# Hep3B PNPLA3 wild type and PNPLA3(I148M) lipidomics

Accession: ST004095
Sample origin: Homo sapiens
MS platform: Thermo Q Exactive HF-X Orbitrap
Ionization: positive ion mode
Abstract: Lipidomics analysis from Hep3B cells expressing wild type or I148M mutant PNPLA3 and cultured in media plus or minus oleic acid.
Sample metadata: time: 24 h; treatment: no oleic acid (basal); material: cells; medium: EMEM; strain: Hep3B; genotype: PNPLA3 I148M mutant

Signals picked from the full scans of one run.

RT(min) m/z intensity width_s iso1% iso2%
14.27 660.5563 1.4e6 7 45 -
14.27 849.6166 1.0e6 15 - -
14.27 946.5720 7.2e5 7 - -
14.27 818.6027 6.8e5 13 - -
14.29 788.5289 3.5e6 8 - -
14.29 781.6198 3.4e6 10 41 -
14.29 862.6308 3.3e6 11 - -
14.29 827.5750 2.7e6 30 33 -
14.29 798.6280 1.2e6 13 - -
14.29 878.5854 1.1e6 36 - -
14.29 782.6537 8.0e5 7 - -
14.30 313.2732 9.4e5 11 - -
14.30 872.6156 6.8e5 6 - -
14.30 339.2888 6.3e5 20 - -
14.32 605.5831 5.0e6 5 42 -
14.32 610.5398 3.5e6 7 45 -
14.32 636.5555 2.8e6 7 42 -
14.32 1398.1494 2.7e6 6 82 40
14.32 299.2578 2.0e6 5 - -
14.32 788.7253 1.9e6 9 - -
14.32 346.3329 1.7e6 4 - -
14.32 570.5466 1.6e6 8 - -
14.32 1610.2094 1.6e6 8 - -
14.32 626.5134 1.3e6 5 - -
14.32 844.5808 1.3e6 7 49 -
14.32 1584.1874 9.7e5 7 94 -
14.32 1198.0858 8.7e5 4 70 -
14.32 1594.1769 6.3e5 5 - -
14.33 820.5839 5.9e6 6 57 -
14.33 826.5723 4.4e6 31 - -
14.33 789.6847 3.5e6 22 - -
14.33 662.5714 2.2e6 8 45 -
14.33 863.6346 2.0e6 11 - -
14.33 852.5864 1.8e6 11 42 -
14.33 938.6748 1.2e6 7 - -
14.33 788.7737 9.5e5 12 - -
14.33 789.0173 8.8e5 17 - -
14.34 788.7003 5.8e6 22 - -
14.34 762.6809 2.2e6 13 - -
14.34 1424.1599 9.5e5 5 - -
14.34 681.5806 9.4e5 7 - -
14.34 1372.1298 9.4e5 5 120 -
14.34 1524.1909 7.6e5 8 - -
14.36 768.7928 1.1e6 12 - -
14.36 778.6131 1.0e6 5 - -
14.36 580.5374 1.0e6 5 - -
14.36 576.5703 9.4e5 5 - -
14.36 1600.2102 9.0e5 6 - -
14.38 756.6349 3.8e6 6 58 -
14.38 794.5670 3.4e6 12 54 -
14.38 1602.2396 3.4e6 12 - -
14.38 1550.2101 3.1e6 15 121 56
14.38 214.3583 2.0e6 19 - -
14.38 800.5546 1.4e6 11 51 -
14.38 788.7507 1.4e6 21 - -
14.38 742.5351 9.0e5 7 - -
14.38 302.7898 7.8e5 21 - -
14.38 203.6590 6.4e5 15 - -
14.39 631.5653 5.0e6 10 53 -
14.39 789.7037 2.7e6 25 - -
14.39 579.5340 1.7e6 10 - -
14.39 1586.2051 1.5e6 10 85 76
14.40 1576.2243 4.8e6 21 99 49
14.40 1544.1550 1.1e6 6 - -
14.40 598.5398 7.6e5 10 - -
14.40 203.6543 7.4e5 17 - -
14.40 789.2110 6.3e5 21 - -
14.42 833.6505 5.5e6 26 56 -
14.42 1603.2450 3.3e6 14 43 -
14.42 814.5411 1.7e6 7 - -
14.42 756.4801 1.2e6 12 - -
14.42 624.5549 7.2e5 5 - -
14.42 1392.1075 7.0e5 8 - -
14.43 1560.1930 4.7e6 13 91 53
14.43 821.4713 1.5e6 12 - -
14.43 807.8752 1.4e6 12 - -
14.43 791.6663 8.9e5 7 - -
14.43 1598.2040 8.1e5 23 - -
14.43 633.5755 7.1e5 16 - -
14.43 822.4850 7.0e5 9 - -
14.43 818.4697 6.9e5 7 - -
14.43 808.8687 6.4e5 10 - -
14.45 1518.1452 3.5e6 6 68 60
14.45 600.4678 1.3e6 315 - -
14.45 1546.1661 7.5e5 7 - -
14.45 734.6037 7.0e5 25 - -
14.46 795.1296 3.5e6 13 - -
14.46 783.1727 2.0e6 14 - -
14.46 740.6421 1.7e6 5 - -
14.46 796.1463 1.6e6 13 - -
14.46 1556.1586 1.6e6 12 80 -
14.46 1514.1114 1.2e6 8 98 -
14.46 788.2031 1.1e6 13 - -
14.46 872.5670 8.4e5 30 - -
14.46 830.6486 7.0e5 7 - -
14.48 782.1807 3.4e6 13 - -
14.48 1508.1602 2.5e6 13 102 73
14.48 752.5669 1.6e6 6 - -
14.48 789.0300 1.0e6 13 - -
14.48 830.5211 9.4e5 5 - -
14.48 816.5914 7.2e5 16 - -
14.49 808.6652 3.8e6 7 46 -
14.49 659.5971 1.1e6 10 - -
14.49 788.7975 8.2e5 9 - -
14.51 746.6476 2.3e6 10 - -
14.51 1568.1643 1.4e6 9 97 -
14.51 1572.1888 7.4e5 8 - -
14.51 788.4308 6.6e5 6 - -
14.52 788.6822 7.9e6 5 - -
14.52 865.6509 5.5e6 46 - -
14.52 1354.8933 3.6e6 6 74 39
14.52 778.5750 2.7e6 7 46 -
14.52 788.7257 2.1e6 11 53 -
14.52 936.6513 7.7e5 6 - -
14.52 1584.1887 7.1e5 19 - -
14.52 746.6682 6.7e5 4 - -
14.54 1337.8667 5.0e6 7 97 46
14.54 1359.8478 2.3e6 7 80 50
14.54 800.1072 1.2e6 24 - -
14.54 681.5808 9.8e5 7 - -
14.55 788.2172 8.6e5 13 - -
14.57 1611.2100 1.0e6 10 89 -
14.57 806.5673 7.2e5 14 - -
14.57 852.6464 6.6e5 10 - -
14.57 730.5370 6.4e5 6 - -
14.58 828.5746 9.9e5 13 - -
14.58 858.6687 9.0e5 30 - -
14.58 1173.7689 6.4e5 4 - -
14.60 832.6542 2.4e6 20 - -
14.60 811.0993 1.2e6 14 - -
14.61 848.6155 3.7e6 8 65 21
14.61 892.6057 2.1e6 9 53 -
14.61 879.5871 9.6e5 9 - -
14.61 809.5870 6.7e5 11 - -
14.61 1599.2039 6.7e5 5 - -
14.63 566.5693 2.8e6 19 22 -
14.63 644.5969 1.2e6 6 - -
14.63 753.6122 9.6e5 41 - -
14.63 946.5719 8.2e5 22 50 -
14.63 821.4693 7.1e5 8 - -
14.63 626.5862 6.9e5 6 - -
14.64 214.3590 1.0e6 6 - -
14.64 736.5756 7.4e5 24 - -
14.67 565.5662 7.2e6 21 - -
14.67 766.5733 7.5e5 10 - -
14.69 788.5489 1.7e6 8 - -
14.69 891.6653 1.1e6 17 32 -
14.69 805.6351 7.6e5 9 - -
14.69 756.5505 6.8e5 21 - -
14.69 744.5544 6.2e5 14 - -
14.70 807.6345 5.0e6 15 48 -
14.70 655.5642 1.3e6 7 50 -
14.70 662.5718 1.1e6 12 56 -
14.70 1585.1978 7.3e5 7 - -
14.72 782.6523 2.4e6 7 69 -
14.72 764.6393 8.7e5 4 - -
14.72 1120.7704 7.4e5 5 72 -
14.72 806.6379 6.6e5 13 - -
14.73 1333.8327 1.1e6 8 78 -
14.73 863.6332 6.3e5 24 - -
14.74 1328.8772 1.7e6 6 70 33
14.76 1311.8507 3.1e6 6 69 29
14.76 780.5520 6.7e5 29 50 -
14.78 1251.8301 8.9e5 6 57 -
14.79 988.7295 1.7e6 10 65 -
14.81 844.6068 3.1e6 27 56 -
14.81 667.5278 8.4e5 7 63 -
14.82 734.6055 9.2e5 22 - -
14.82 568.5661 7.2e5 5 37 -
14.82 562.5561 7.0e5 10 56 -
14.82 725.6868 6.8e5 26 - -
14.83 1307.8564 1.0e6 6 79 35
14.85 669.5454 6.2e5 5 55 -
14.87 686.5722 6.8e6 5 48 -
14.87 691.5269 4.9e6 5 54 -
14.87 745.6559 4.2e6 21 - -
14.87 707.4992 2.9e6 6 44 -
14.87 729.6610 2.0e6 22 41 -
14.87 1027.9124 1.1e6 25 86 -
14.87 341.3048 9.6e5 7 30 -
14.88 788.6616 1.5e6 9 - -
14.88 739.5729 6.4e5 24 - -
14.90 781.5845 6.5e5 7 - -
14.91 777.6197 2.9e6 24 - -
14.91 780.5901 6.4e5 8 - -
14.94 1156.7690 2.6e6 6 69 25
14.94 1005.8557 1.2e6 33 62 33
14.94 654.5793 1.1e6 6 46 -
14.94 860.6146 9.3e5 20 51 -
14.94 630.6180 9.0e5 6 66 -
14.94 1116.7764 8.9e5 6 73 -
14.94 614.5865 8.0e5 7 49 -
14.96 776.6160 5.9e6 23 - -
14.96 1151.8136 3.0e6 6 72 30
14.96 707.6049 1.7e6 25 - -
14.96 632.5973 1.0e6 7 27 -
14.96 778.6233 8.7e5 18 - -
14.97 688.5871 6.8e6 7 44 13
14.97 693.5428 6.4e6 7 41 13
14.97 761.6513 3.9e6 18 47 13
14.97 723.6014 3.7e6 31 56 -
14.97 831.6942 1.6e6 16 53 18
14.97 671.5607 1.3e6 7 41 -
14.97 868.6063 1.1e6 14 60 -
14.99 709.5169 2.4e6 7 57 17
15.02 821.6509 2.4e6 10 - -
15.02 796.6650 1.9e6 7 42 15
15.02 818.6466 1.0e6 7 48 -
15.05 714.6028 5.1e6 7 50 15
15.05 719.5583 3.7e6 6 57 15
15.05 822.6359 3.2e6 23 55 16
15.05 631.5656 1.9e6 9 42 -
15.05 794.5672 1.9e6 8 54 -
15.05 1484.9189 1.8e6 7 91 40
15.05 735.5321 1.5e6 6 51 -
15.05 828.6918 1.4e6 7 - -
15.05 697.5768 8.1e5 8 45 -
15.06 271.1513 7.7e5 23 - -
15.08 1354.8930 1.1e6 5 91 40
15.09 619.5178 3.0e6 11 - -
15.09 1337.8669 2.1e6 6 68 33
15.09 829.6839 1.4e6 10 52 -
15.11 818.5903 3.4e6 21 52 20
15.11 1303.8217 7.0e5 5 81 -
15.13 1281.8401 5.4e6 6 72 36
15.13 1150.7826 1.8e6 6 73 40
15.14 1160.0021 8.3e6 6 72 33
15.14 607.4695 4.6e6 8 45 14
15.14 1155.0464 4.4e6 5 75 30
15.14 1201.9920 1.2e6 9 107 43
15.14 569.5140 1.1e6 6 31 -
15.16 1181.0625 7.9e6 6 86 39
15.16 663.4534 3.3e6 40 46 12
15.16 680.4804 1.9e6 21 - -
15.16 848.6126 1.7e6 7 57 -
15.16 644.4941 1.1e6 376 - -
15.16 723.5101 8.5e5 18 - -
15.16 246.2426 7.4e5 38 - -
15.17 1207.0780 8.0e6 7 83 38
15.17 634.4885 4.1e6 11 29 -
15.17 1125.7981 3.0e6 7 67 23
15.17 595.5296 2.5e6 8 56 11
15.17 1090.7607 9.1e5 7 73 -
15.17 214.3563 7.2e5 15 - -
15.19 1130.7537 1.8e6 6 65 24
15.19 496.4205 1.1e6 314 - -
15.19 1228.0071 8.7e5 11 92 57
15.19 604.6017 7.0e5 8 61 -
15.19 265.2524 6.8e5 9 - -
15.20 846.6375 3.0e6 19 59 -
15.20 688.5869 2.4e6 6 - -
15.20 668.6169 1.4e6 58 - -
15.20 802.6764 1.3e6 19 - -
15.20 679.4816 1.0e6 10 - -
15.20 681.4834 7.1e5 28 - -
15.20 693.5427 6.9e5 5 - -
15.20 1291.8598 6.5e5 5 73 -
15.22 1238.0491 7.6e6 6 86 38
15.22 659.5009 6.3e6 7 44 14
15.22 1233.0940 4.0e6 6 85 31
15.22 621.5448 1.9e6 8 49 14
15.22 367.3205 1.3e6 6 25 -
15.22 311.2578 1.0e6 12 - -
15.22 1254.0223 6.3e5 6 104 -
15.23 570.4572 2.0e6 404 - -
15.23 1259.1092 1.1e6 7 90 48
15.25 1264.0629 3.6e6 7 76 34
15.25 866.6628 2.7e6 43 64 -
15.25 850.6281 9.3e5 13 - -
15.26 828.6471 5.7e6 22 - -
15.26 274.2738 2.7e6 323 22 -
15.26 361.2733 2.4e6 6 32 -
15.26 890.6631 2.3e6 16 57 -
15.26 972.7348 1.9e6 7 60 16
15.26 770.6494 1.3e6 7 54 -
15.26 627.5337 1.1e6 6 43 -
15.26 1283.1119 8.5e5 5 97 -
15.26 688.5203 8.3e5 120 - -
15.28 1288.0646 3.0e6 5 103 48
15.28 836.6153 2.8e6 8 54 -
15.28 1262.0491 2.2e6 7 100 -
15.28 287.2367 1.3e6 5 22 -
15.28 830.6509 9.3e5 19 - -
15.28 986.8851 6.3e5 132 - -
15.29 1312.0649 3.5e6 5 69 36
15.29 689.5877 1.3e6 16 - -
15.31 824.6151 8.2e6 7 54 15
15.31 552.5711 1.4e6 7 44 -
15.31 807.6076 7.0e5 10 - -
15.32 826.6784 6.6e6 6 52 12
15.32 829.6487 3.1e6 22 - -
15.32 825.6864 2.8e6 19 - -
15.32 730.5741 2.8e6 7 48 -
15.32 714.6024 1.2e6 7 57 -
15.32 719.5597 7.3e5 6 47 -
15.34 808.6656 2.6e6 6 58 19
15.34 646.6120 9.5e5 6 54 -
15.34 988.7291 8.4e5 7 58 27
15.36 688.5870 1.8e6 6 - -
15.36 709.5176 8.5e5 7 42 -
15.37 693.5432 1.6e6 7 51 16
15.39 822.5996 1.4e6 8 61 -
15.39 1485.9508 6.6e5 8 84 43
15.40 271.1515 1.0e6 25 - -
15.40 795.6365 6.7e5 19 - -
15.42 1005.8567 1.1e6 28 - -
15.42 749.6060 1.1e6 6 60 -
15.42 744.6489 1.1e6 6 - -
15.43 730.6604 1.2e6 20 19 -
15.43 685.5173 7.2e5 10 47 -
15.45 1027.9124 1.3e6 24 83 -
15.46 670.5463 9.0e5 11 31 -
15.48 802.5726 6.9e5 7 47 -
15.48 1156.7695 6.7e5 7 54 36
15.49 1134.7872 3.3e6 7 68 36
15.49 946.7188 1.4e6 7 51 18
15.49 369.3514 1.3e6 15 30 -
15.49 1325.8668 1.1e6 7 82 42
15.49 658.5536 8.3e5 6 41 -
15.49 796.6677 8.1e5 6 45 -
15.49 1151.8135 7.0e5 7 97 42
15.49 1287.8265 6.6e5 6 79 -
15.51 620.5975 8.0e6 7 49 9
15.51 642.5793 7.8e6 6 45 11
15.51 602.5870 7.3e6 6 41 11
15.51 1265.8457 3.6e6 6 71 31
15.51 664.6351 2.4e6 6 - -
15.51 798.6368 9.0e5 48 - -
15.53 772.6203 2.8e6 26 - -
15.53 634.6129 1.3e6 6 59 -
15.53 656.5948 6.1e5 7 - -
15.56 578.5871 3.8e6 6 46 10
15.56 600.5706 6.3e5 7 - -
15.57 594.5819 5.9e6 6 43 -
15.57 638.6193 1.2e6 6 41 -
15.57 605.5113 1.0e6 7 31 -
15.59 576.5713 5.7e6 6 41 -
15.59 616.5638 5.0e6 6 43 10
15.59 643.5272 3.0e6 7 42 10
15.59 638.5722 2.0e6 7 - -
15.59 933.2699 1.9e6 8 94 84
15.63 647.4587 1.3e6 11 44 -
15.66 713.6646 1.5e6 12 45 -
15.66 854.6615 7.5e5 25 - -
15.66 1054.7070 7.1e5 5 54 -
15.68 669.6289 5.5e6 11 54 15
15.68 874.6310 4.5e6 8 60 22
15.68 686.6559 4.3e6 11 50 -
15.68 1314.2012 3.8e6 5 107 49
15.68 684.5688 3.5e6 6 38 15
15.68 610.5911 1.8e6 5 37 -
15.68 972.7335 1.5e6 6 67 23
15.68 771.6381 1.1e6 6 - -
15.68 1293.2227 7.1e5 4 - -
15.69 848.6524 7.9e6 18 55 -
15.69 822.6363 2.6e6 18 51 -
15.69 649.6606 1.8e6 10 50 -
15.69 658.5097 1.5e6 396 - -
15.69 1478.2715 7.8e5 5 103 -
15.69 652.6231 7.7e5 10 53 -
15.71 1481.2737 1.3e6 5 77 63
15.71 512.4155 1.0e6 305 - -
15.71 1262.1702 1.0e6 4 61 -
15.71 571.4607 9.1e5 68 - -
15.71 870.6265 7.9e5 21 - -
15.71 729.6901 7.7e5 10 - -
15.71 608.5975 7.1e5 5 - -
15.72 748.6208 6.9e6 19 51 18
15.72 594.5815 5.8e6 6 33 10
15.72 576.5710 5.5e6 5 43 11
15.72 616.5634 3.4e6 6 40 -
15.72 614.4834 1.8e6 401 - -
15.72 214.3585 8.5e5 16 - -
15.72 426.3191 8.0e5 10 - -
15.72 813.5436 7.5e5 14 - -
15.74 774.6373 3.6e6 24 47 -
15.74 903.6533 1.3e6 12 55 -
15.74 798.5997 8.8e5 9 - -
15.74 833.1592 7.9e5 9 - -
15.74 1645.3418 7.4e5 3 111 73
15.74 730.6878 6.8e5 11 - -
15.75 917.6825 1.6e6 15 - -
15.75 821.6501 1.3e6 17 - -
15.77 814.6192 1.0e6 14 - -
15.77 971.6394 9.1e5 10 58 -
15.77 836.1680 7.5e5 9 - -
15.77 1242.5046 7.1e5 5 - -
15.77 426.8208 6.8e5 8 - -
15.78 813.7737 2.5e6 14 61 -
15.78 1626.3606 1.1e6 7 95 49
15.78 857.7202 9.2e5 9 - -
15.78 813.5673 8.9e5 16 60 -
15.78 203.4172 8.0e5 15 - -
15.78 814.1055 7.1e5 8 50 -
15.78 813.8259 6.8e5 9 - -
15.80 688.5859 1.0e6 6 42 -
15.80 897.6356 8.6e5 13 65 -
15.80 819.6928 8.1e5 11 67 -
15.80 1587.2795 6.7e5 8 110 54
15.81 916.6777 2.2e6 17 - -
